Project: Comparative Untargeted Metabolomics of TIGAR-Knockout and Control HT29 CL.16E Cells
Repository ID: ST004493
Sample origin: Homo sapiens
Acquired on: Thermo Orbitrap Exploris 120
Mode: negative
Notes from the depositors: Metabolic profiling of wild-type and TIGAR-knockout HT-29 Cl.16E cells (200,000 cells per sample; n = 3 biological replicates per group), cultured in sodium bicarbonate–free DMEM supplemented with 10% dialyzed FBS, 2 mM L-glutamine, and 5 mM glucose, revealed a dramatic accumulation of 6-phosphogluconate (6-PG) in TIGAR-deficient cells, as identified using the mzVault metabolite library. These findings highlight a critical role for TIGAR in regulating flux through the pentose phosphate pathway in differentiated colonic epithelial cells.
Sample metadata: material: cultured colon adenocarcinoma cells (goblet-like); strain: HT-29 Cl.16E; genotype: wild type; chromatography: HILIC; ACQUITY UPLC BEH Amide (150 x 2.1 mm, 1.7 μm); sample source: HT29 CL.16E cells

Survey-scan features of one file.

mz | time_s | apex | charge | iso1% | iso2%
467.0602 | 329 | 5.3e5 | - | - | -
224.0677 | 329 | 5.3e5 | - | - | -
286.0504 | 329 | 4.8e5 | - | - | -
290.0994 | 329 | 2.9e6 | 1 | 12 | -
512.5736 | 329 | 7.2e5 | 2 | 38 | -
116.9285 | 329 | 5.9e5 | - | - | -
666.1426 | 329 | 5.4e5 | - | - | -
194.9059 | 329 | 3.1e6 | - | - | -
304.0371 | 329 | 1.2e6 | 2 | 32 | -
215.0458 | 329 | 8.9e5 | - | - | -
318.0944 | 329 | 8.6e5 | - | - | -
243.0622 | 329 | 5.8e5 | - | - | -
195.9059 | 329 | 4.7e5 | - | - | -
273.0381 | 330 | 1.6e6 | - | - | -
154.9474 | 330 | 8.0e5 | - | - | -
580.1025 | 330 | 6.6e5 | - | - | -
339.1994 | 330 | 5.7e5 | 1 | 25 | -
642.0848 | 330 | 4.9e5 | - | - | -
378.1083 | 330 | 4.8e5 | - | - | -
335.9712 | 330 | 4.7e5 | - | - | -
112.0517 | 330 | 4.1e6 | - | - | -
176.9358 | 330 | 1.5e6 | - | - | -
506.0234 | 330 | 9.7e5 | - | - | -
553.0552 | 330 | 7.0e5 | 1 | 24 | -
272.8832 | 330 | 5.2e5 | - | - | -
606.0745 | 330 | 5.3e6 | 1 | 20 | -
196.8948 | 330 | 3.0e6 | - | - | -
174.9469 | 330 | 2.8e6 | - | - | -
306.0402 | 330 | 2.0e6 | - | - | -
154.9751 | 330 | 2.0e6 | - | - | -
312.0256 | 330 | 1.9e6 | - | - | -
565.0479 | 330 | 1.6e6 | - | - | -
334.0075 | 330 | 1.3e6 | - | - | -
337.0349 | 330 | 9.6e5 | - | - | -
191.0197 | 330 | 9.3e5 | - | - | -
136.9645 | 330 | 7.8e5 | - | - | -
438.0204 | 330 | 7.7e5 | - | - | -
562.0921 | 330 | 7.6e5 | 1 | 22 | -
309.0399 | 330 | 7.1e5 | - | - | -
274.8723 | 330 | 6.8e5 | - | - | -
199.0013 | 330 | 5.6e5 | - | - | -
634.0979 | 330 | 5.3e5 | - | - | -
325.0348 | 330 | 5.1e5 | - | - | -
352.0450 | 330 | 5.0e5 | - | - | -
312.9497 | 330 | 4.9e5 | - | - | -
168.9909 | 330 | 1.7e6 | - | - | -
135.9451 | 330 | 8.7e5 | - | - | -
460.9654 | 330 | 7.9e5 | - | - | -
353.0291 | 330 | 5.3e5 | - | - | -
411.0207 | 330 | 5.2e5 | - | - | -
431.9841 | 330 | 5.1e5 | - | - | -
242.9911 | 330 | 5.1e5 | - | - | -
229.0119 | 331 | 4.0e6 | 1 | 6 | -
388.9440 | 331 | 4.0e6 | 1 | 7 | 3
577.0115 | 331 | 3.1e6 | 1 | 12 | -
211.0014 | 331 | 1.6e6 | - | - | -
138.9802 | 331 | 1.1e6 | - | - | -
326.9889 | 331 | 9.2e5 | - | - | -
446.9497 | 331 | 8.4e5 | - | - | -
520.9869 | 331 | 5.2e5 | - | - | -
507.9792 | 331 | 4.8e5 | - | - | -
117.0194 | 331 | 1.2e6 | - | - | -
341.1084 | 331 | 9.4e5 | 1 | 20 | -
198.9178 | 331 | 8.4e5 | - | - | -
432.9841 | 331 | 5.6e5 | - | - | -
439.0854 | 331 | 9.9e5 | - | - | -
667.1259 | 331 | 5.6e5 | - | - | -
431.0356 | 331 | 6.4e5 | - | - | -
88.0404 | 332 | 6.1e6 | - | - | -
74.0248 | 332 | 4.3e6 | - | - | -
197.8950 | 332 | 1.0e6 | 1 | 16 | -
253.0467 | 332 | 1.7e6 | - | - | -
112.9611 | 332 | 1.7e6 | - | - | -
338.0488 | 332 | 1.3e6 | - | - | -
337.0171 | 332 | 6.4e5 | - | - | -
174.9469 | 332 | 4.1e6 | - | - | -
272.0889 | 332 | 1.6e6 | - | - | -
183.9675 | 332 | 1.4e6 | - | - | -
178.8843 | 332 | 1.3e6 | - | - | -
225.0517 | 332 | 4.9e5 | - | - | -
632.0950 | 332 | 4.7e5 | - | - | -
305.5508 | 333 | 1.9e6 | 2 | 23 | -
295.5476 | 333 | 8.1e5 | - | - | -
708.0900 | 333 | 7.2e5 | 1 | 36 | -
303.0293 | 333 | 6.8e5 | - | - | -
194.9004 | 333 | 5.0e5 | - | - | -
401.0152 | 333 | 9.4e5 | - | - | -
415.9897 | 333 | 6.1e5 | - | - | -
588.0751 | 333 | 4.4e6 | 1 | 19 | 5
505.9789 | 333 | 2.7e6 | 1 | 10 | -
158.9159 | 333 | 1.9e6 | - | - | -
198.9179 | 333 | 1.7e6 | - | - | -
553.0916 | 333 | 1.3e6 | 1 | 24 | -
293.5339 | 333 | 5.8e5 | - | - | -
252.4859 | 333 | 5.3e5 | - | - | -
184.9856 | 333 | 3.4e6 | - | - | -
261.0729 | 333 | 1.2e6 | 1 | 14 | -
300.0490 | 333 | 5.8e5 | - | - | -
338.9158 | 333 | 4.9e5 | - | - | -
74.0247 | 334 | 2.5e6 | - | - | -
164.9550 | 334 | 2.2e6 | - | - | -
393.1081 | 334 | 1.1e6 | 1 | 14 | -
127.0513 | 334 | 6.4e5 | - | - | -
119.0170 | 334 | 4.7e6 | - | - | -
98.9738 | 334 | 1.3e6 | - | - | -
446.9496 | 334 | 9.6e5 | - | - | -
398.0528 | 334 | 6.7e5 | 2 | 33 | -
581.1341 | 334 | 1.6e6 | 1 | 25 | -
610.7997 | 334 | 1.1e6 | - | - | -
488.8771 | 334 | 9.6e5 | - | - | -
254.9004 | 334 | 7.4e5 | - | - | -
176.9268 | 334 | 3.4e6 | - | - | -
310.9576 | 334 | 2.5e6 | - | - | -
252.9520 | 334 | 1.5e6 | - | - | -
166.9751 | 335 | 3.7e6 | - | - | -
84.4536 | 335 | 9.5e5 | - | - | -
586.8542 | 335 | 6.6e5 | - | - | -
176.9404 | 335 | 4.8e5 | - | - | -
198.9833 | 335 | 1.2e6 | - | - | -
178.9402 | 335 | 1.1e6 | - | - | -
229.0466 | 335 | 9.7e5 | - | - | -
412.8693 | 335 | 9.6e5 | - | - | -
73.5672 | 335 | 8.7e5 | - | - | -
247.0572 | 335 | 7.3e5 | - | - | -
322.9576 | 335 | 5.1e5 | - | - | -
174.9469 | 335 | 4.9e6 | - | - | -
577.0114 | 335 | 1.3e6 | 1 | 18 | -
176.9410 | 335 | 6.1e5 | - | - | -
956.0320 | 336 | 2.2e6 | 1 | 25 | 7
880.0381 | 336 | 6.3e5 | - | - | -
84.0455 | 336 | 4.8e5 | - | - | -
119.0170 | 336 | 4.4e6 | - | - | -
196.9507 | 336 | 1.1e6 | - | - | -
95.3401 | 336 | 6.8e5 | - | - | -
638.0308 | 336 | 1.4e6 | 1 | 21 | -
978.0139 | 336 | 4.7e5 | - | - | -
390.8998 | 337 | 2.0e6 | - | - | -
191.0197 | 337 | 1.8e6 | - | - | -
121.0408 | 337 | 1.7e6 | - | - | -
316.8691 | 337 | 8.1e5 | - | - | -
80.9633 | 337 | 7.3e5 | - | - | -
202.0788 | 337 | 2.7e6 | - | - | -
88.0404 | 337 | 2.3e6 | - | - | -
196.9761 | 337 | 2.1e6 | - | - | -
98.9738 | 337 | 1.8e6 | - | - | -
474.8125 | 337 | 4.7e5 | - | - | -
259.0225 | 337 | 4.7e6 | 1 | 7 | -
334.8797 | 337 | 4.2e6 | - | - | -
278.9497 | 337 | 4.0e6 | 1 | 4 | 6
184.9856 | 337 | 2.2e6 | - | - | -
609.1290 | 337 | 1.3e6 | 1 | 20 | -
356.9987 | 337 | 1.2e6 | - | - | -
428.8557 | 337 | 6.7e5 | - | - | -
173.0091 | 337 | 6.3e5 | - | - | -
296.8948 | 337 | 5.3e5 | - | - | -
293.9899 | 337 | 4.9e5 | - | - | -
216.9284 | 337 | 4.1e6 | - | - | -
412.8818 | 337 | 3.0e6 | - | - | -
198.9179 | 337 | 2.5e6 | - | - | -
198.0327 | 337 | 2.3e6 | - | - | -
200.0298 | 337 | 8.6e5 | - | - | -
510.8589 | 337 | 8.1e5 | - | - | -
308.0055 | 337 | 6.6e5 | - | - | -
394.8459 | 337 | 6.3e5 | - | - | -
210.0285 | 337 | 5.7e5 | - | - | -
512.8227 | 338 | 6.1e6 | 1 | 6 | 4
174.9469 | 338 | 5.2e6 | - | - | -
191.0197 | 338 | 2.2e6 | 1 | 12 | -
198.9833 | 338 | 1.5e6 | - | - | -
330.8794 | 338 | 9.6e5 | - | - | -
171.0062 | 338 | 8.8e5 | - | - | -
196.8948 | 338 | 4.9e6 | - | - | -
184.9856 | 338 | 3.2e6 | - | - | -
631.0129 | 338 | 6.1e5 | - | - | -
435.0589 | 338 | 4.3e6 | 1 | 13 | 4
533.0361 | 338 | 1.5e6 | 1 | 12 | -
74.0247 | 338 | 1.4e6 | - | - | -
272.0889 | 338 | 4.1e6 | 1 | 10 | -
88.0404 | 338 | 2.2e6 | - | - | -
320.0559 | 338 | 8.0e5 | - | - | -
457.0408 | 338 | 5.9e5 | - | - | -
648.0031 | 339 | 3.5e6 | 1 | 10 | -
112.9611 | 339 | 2.0e6 | - | - | -
669.9852 | 339 | 7.8e5 | - | - | -
745.9803 | 339 | 6.8e5 | - | - | -
767.9623 | 339 | 6.0e5 | - | - | -
242.0799 | 339 | 4.8e6 | - | - | -
76.9700 | 339 | 4.5e6 | - | - | -
174.9469 | 339 | 4.1e6 | - | - | -
152.9958 | 339 | 2.2e6 | - | - | -
692.1620 | 339 | 2.7e6 | 1 | 20 | -
198.0327 | 339 | 2.1e6 | - | - | -
905.1059 | 339 | 2.0e6 | 1 | 18 | 11
790.1391 | 339 | 1.0e6 | 1 | 14 | -
1003.0826 | 339 | 9.6e5 | - | - | -
888.1159 | 339 | 5.8e5 | - | - | -
807.1291 | 340 | 3.1e6 | 1 | 19 | 6
594.1853 | 340 | 1.7e6 | 1 | 19 | -
323.0286 | 340 | 1.5e6 | 1 | 9 | -
572.0082 | 340 | 1.1e6 | - | - | -
